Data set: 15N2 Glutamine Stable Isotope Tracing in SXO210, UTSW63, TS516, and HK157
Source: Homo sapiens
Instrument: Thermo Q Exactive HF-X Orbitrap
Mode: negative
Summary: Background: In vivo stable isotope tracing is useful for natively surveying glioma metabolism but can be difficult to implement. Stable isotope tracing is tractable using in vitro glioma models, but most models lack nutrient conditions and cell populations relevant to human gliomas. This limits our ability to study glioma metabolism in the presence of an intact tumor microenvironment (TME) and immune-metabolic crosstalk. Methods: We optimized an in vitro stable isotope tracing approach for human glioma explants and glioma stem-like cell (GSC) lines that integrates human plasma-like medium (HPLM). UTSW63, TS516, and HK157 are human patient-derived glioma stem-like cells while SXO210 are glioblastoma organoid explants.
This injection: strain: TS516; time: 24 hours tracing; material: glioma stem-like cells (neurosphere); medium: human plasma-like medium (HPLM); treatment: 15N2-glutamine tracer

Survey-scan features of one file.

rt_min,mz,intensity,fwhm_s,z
8.07,203.067,6.9e5,16,-
8.07,257.091,1.5e5,5,-
8.07,367.105,1.4e5,8,-
8.07,143.107,8.6e4,159,-
8.07,444.033,7.9e4,10,-
8.07,100.985,7.6e4,10,-
8.07,406.022,7.4e4,10,-
8.07,87.047,6.3e4,17,-
8.07,331.071,6.0e4,10,-
8.07,304.060,5.8e4,11,-
8.07,167.023,5.7e4,10,-
8.07,164.979,4.9e4,17,-
8.07,405.011,4.8e4,8,-
8.07,142.996,4.8e4,10,-
8.09,305.975,6.6e5,14,-
8.09,218.035,6.1e5,9,-
8.09,154.025,5.8e5,17,-
8.09,178.972,2.5e5,8,-
8.09,305.044,2.2e5,13,-
8.09,220.032,1.8e5,9,-
8.09,424.033,1.7e5,13,-
8.09,157.087,1.2e5,114,-
8.09,182.032,8.6e4,6,-
8.09,227.201,7.3e4,18,-
8.11,122.985,6.4e5,9,-
8.11,244.059,6.1e5,9,-
8.11,529.121,2.9e5,8,-
8.11,306.976,2.6e5,9,-
8.11,425.146,1.5e5,5,-
8.11,129.032,1.4e5,14,-
8.11,229.096,1.3e5,8,-
8.11,152.011,1.2e5,10,-
8.11,95.962,1.2e5,8,-
8.11,511.124,1.1e5,9,-
8.11,284.098,9.9e4,5,-
8.11,169.056,9.5e4,14,-
8.11,384.011,9.1e4,7,-
8.11,185.056,8.4e4,8,-
8.11,204.988,7.2e4,8,-
8.11,142.004,7.1e4,18,-
8.11,122.033,6.2e4,19,-
8.11,86.516,5.9e4,6,-
8.11,165.013,5.6e4,15,-
8.13,254.078,5.4e5,9,-
8.13,664.117,3.7e5,8,-
8.13,138.982,3.0e5,9,-
8.13,143.046,2.5e5,10,-
8.13,693.119,1.9e5,8,-
8.13,323.037,1.9e5,11,-
8.13,368.037,1.8e5,11,-
8.13,95.976,1.7e5,9,-
8.13,211.085,1.6e5,9,-
8.13,156.998,1.4e5,19,-
8.13,177.034,1.3e5,9,-
8.13,260.088,1.3e5,8,-
8.13,489.142,1.3e5,7,-
8.13,228.064,9.9e4,7,-
8.13,168.975,7.8e4,14,-
8.13,350.044,7.8e4,7,-
8.13,246.020,7.6e4,7,-
8.13,78.946,7.1e4,7,-
8.13,397.114,6.9e4,5,-
8.13,85.004,6.5e4,9,-
8.13,296.051,5.7e4,8,-
8.13,140.986,5.5e4,14,-
8.13,204.070,5.0e4,11,-
8.15,288.066,5.8e5,9,-
8.15,291.083,5.7e5,8,-
8.15,653.139,4.5e5,7,-
8.15,428.058,2.4e5,11,-
8.15,255.075,2.3e5,9,-
8.15,76.520,2.1e5,10,-
8.15,694.116,1.5e5,7,-
8.15,379.135,1.4e5,15,-
8.15,76.521,1.3e5,10,-
8.15,403.059,1.2e5,6,-
8.15,76.769,1.0e5,10,-
8.15,86.515,7.6e4,10,-
8.15,76.770,7.3e4,8,-
8.15,185.082,5.1e4,7,-
8.15,230.032,5.0e4,14,-
8.17,245.077,5.9e5,8,-
8.17,210.088,3.6e5,9,-
8.17,654.136,3.4e5,7,1
8.17,228.099,3.0e5,9,-
8.17,224.848,2.4e5,11,-
8.17,160.007,2.4e5,9,-
8.17,105.032,2.1e5,8,-
8.17,675.121,1.9e5,8,1
8.17,261.072,1.5e5,15,-
8.17,134.047,1.4e5,16,-
8.17,310.066,9.3e4,8,-
8.17,141.020,8.9e4,11,-
8.17,384.963,7.7e4,8,-
8.17,109.040,6.5e4,7,-
8.17,351.037,6.4e4,11,-
8.17,140.071,6.0e4,16,-
8.17,135.044,5.5e4,11,-
8.17,613.160,5.3e4,6,-
8.17,262.086,5.2e4,7,-
8.18,344.032,8.9e5,13,1
8.18,289.063,3.2e5,8,-
8.18,72.009,1.8e5,6,-
8.18,636.139,1.7e5,10,-
8.18,635.142,1.5e5,9,-
8.18,246.075,1.3e5,8,-
8.18,366.014,9.2e4,13,-
8.18,314.062,5.0e4,9,-
8.20,329.055,8.9e5,13,1
8.20,195.051,8.4e5,9,-
8.20,345.029,4.3e5,13,-
8.20,224.846,1.7e5,17,-
8.20,299.025,1.5e5,16,-
8.20,163.061,1.1e5,44,-
8.20,170.012,9.0e4,23,-
8.20,410.050,7.0e4,11,-
8.20,218.078,6.4e4,10,-
8.20,692.093,4.5e4,11,-
8.22,131.082,8.6e5,9,-
8.22,181.015,2.3e5,82,-
8.22,515.090,1.7e5,8,-
8.22,516.087,1.5e5,7,-
8.22,159.066,1.2e5,11,-
8.22,171.102,9.6e4,308,-
8.22,114.936,7.5e4,49,-
8.22,168.949,6.9e4,30,-
8.22,193.035,6.4e4,8,-
8.22,77.630,4.9e4,24,-
8.24,498.090,1.5e5,6,-
8.24,535.049,1.5e5,7,-
8.24,307.114,1.3e5,8,-
8.24,153.998,1.2e5,5,-
8.24,307.033,1.1e5,9,-
8.24,497.093,1.1e5,7,-
8.24,225.018,7.9e4,8,-
8.24,321.037,7.9e4,6,-
8.24,538.070,6.9e4,6,-
8.24,73.970,6.7e4,14,-
8.24,212.075,6.5e4,8,-
8.24,225.005,5.9e4,6,-
8.24,110.940,5.2e4,11,-
8.24,100.324,4.6e4,7,-
8.26,169.024,7.2e5,9,-
8.26,204.004,2.1e5,10,-
8.26,513.067,1.7e5,7,-
8.26,128.062,1.5e5,7,-
8.26,369.010,1.4e5,7,-
8.26,514.064,1.1e5,8,-
8.26,327.997,1.0e5,6,-
8.26,85.029,1.0e5,14,-
8.26,536.046,1.0e5,7,-
8.26,205.001,9.9e4,9,-
8.26,537.072,9.8e4,7,-
8.26,139.007,8.3e4,24,-
8.26,520.071,7.9e4,5,-
8.26,343.091,7.6e4,6,-
8.26,361.039,7.1e4,6,-
8.26,243.098,7.0e4,7,-
8.26,127.999,6.1e4,23,-
8.26,172.042,5.4e4,5,-
8.26,385.110,5.0e4,29,-
8.28,337.062,7.6e5,7,1
8.28,354.034,7.0e5,7,-
8.28,338.060,7.0e5,7,-
8.28,332.052,6.8e5,6,-
8.28,353.036,6.5e5,7,-
8.28,331.055,5.8e5,7,-
8.28,375.018,4.5e5,7,-
8.28,376.015,4.3e5,7,-
8.28,359.044,3.4e5,7,-
8.28,390.992,2.2e5,7,-
8.28,129.019,2.2e5,10,-
8.28,250.019,2.0e5,9,-
8.28,333.048,1.9e5,5,-
8.28,228.049,1.7e5,8,-
8.28,184.998,1.7e5,8,-
8.28,355.030,1.1e5,7,-
8.28,241.960,9.0e4,6,-
8.28,300.890,7.9e4,18,-
8.28,367.105,7.5e4,8,-
8.28,320.011,7.0e4,7,-
8.30,184.001,3.6e5,9,-
8.30,360.042,3.0e5,8,-
8.30,391.989,1.9e5,6,-
8.30,480.183,1.5e5,8,-
8.30,100.040,1.4e5,8,-
8.30,370.007,1.3e5,7,-
8.30,377.012,1.0e5,7,-
8.30,488.162,9.7e4,6,-
8.30,251.028,9.2e4,8,-
8.30,225.986,8.3e4,8,-
8.30,251.016,7.7e4,7,-
8.30,167.021,7.2e4,14,-
8.30,272.032,6.6e4,43,-
8.30,175.061,6.4e4,18,-
8.32,250.030,2.2e5,8,-
8.32,146.037,1.9e5,5,-
8.32,367.052,1.4e5,9,-
8.32,266.004,1.3e5,11,-
8.32,122.033,1.1e5,7,-
